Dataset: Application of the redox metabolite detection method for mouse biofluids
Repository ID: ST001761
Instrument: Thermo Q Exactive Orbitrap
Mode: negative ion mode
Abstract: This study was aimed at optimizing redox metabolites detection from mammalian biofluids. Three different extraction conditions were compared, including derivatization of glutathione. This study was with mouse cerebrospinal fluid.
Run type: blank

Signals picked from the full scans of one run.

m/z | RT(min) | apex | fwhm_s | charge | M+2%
224.087 | 7.41 | 5.3e4 | 24 | - | -
381.285 | 7.41 | 4.4e4 | 21 | 1 | -
114.936 | 7.41 | 3.9e4 | 21 | - | -
94.977 | 7.41 | 3.7e4 | 6 | - | -
211.138 | 7.41 | 3.5e4 | 36 | - | -
239.205 | 7.41 | 3.1e4 | 32 | - | -
139.079 | 7.41 | 3.1e4 | 23 | - | -
220.182 | 7.43 | 3.7e5 | 33 | 1 | -
227.205 | 7.43 | 3.5e5 | 33 | 1 | -
325.190 | 7.43 | 2.8e5 | 33 | - | -
249.154 | 7.43 | 2.7e5 | 33 | - | -
311.174 | 7.43 | 2.3e5 | 33 | 1 | -
253.221 | 7.43 | 2.3e5 | 33 | 1 | -
233.158 | 7.43 | 2.1e5 | 33 | - | -
140.074 | 7.43 | 2.0e5 | 21 | - | -
339.206 | 7.43 | 1.9e5 | 33 | - | -
264.165 | 7.43 | 1.8e5 | 33 | - | -
235.174 | 7.43 | 1.4e5 | 33 | - | -
279.237 | 7.43 | 1.4e5 | 33 | - | -
95.982 | 7.43 | 1.3e5 | 6 | - | -
312.016 | 7.43 | 1.2e5 | 33 | - | -
125.902 | 7.43 | 9.1e4 | 14 | - | -
223.032 | 7.43 | 8.9e4 | 32 | - | -
395.097 | 7.43 | 6.7e4 | 33 | 1 | -
227.075 | 7.43 | 6.6e4 | 32 | - | -
232.929 | 7.43 | 5.4e4 | 10 | - | -
272.024 | 7.43 | 4.9e4 | 18 | - | -
243.111 | 7.43 | 3.3e4 | 5 | - | -
223.138 | 7.43 | 3.1e4 | 15 | - | -
223.802 | 7.43 | 3.0e4 | 3 | - | -
394.972 | 7.46 | 3.0e5 | 5 | 1 | 8
239.144 | 7.46 | 2.1e5 | 5 | 1 | -
127.899 | 7.46 | 4.3e4 | 98 | - | -
305.217 | 7.46 | 3.2e4 | 23 | - | -
156.069 | 7.46 | 3.1e4 | 17 | - | -
260.134 | 7.46 | 3.0e4 | 2 | - | -
265.152 | 7.48 | 2.2e5 | 33 | - | -
220.150 | 7.48 | 6.2e4 | 17 | - | -
340.209 | 7.48 | 4.9e4 | 32 | - | -
114.021 | 7.48 | 2.8e4 | 24 | - | -
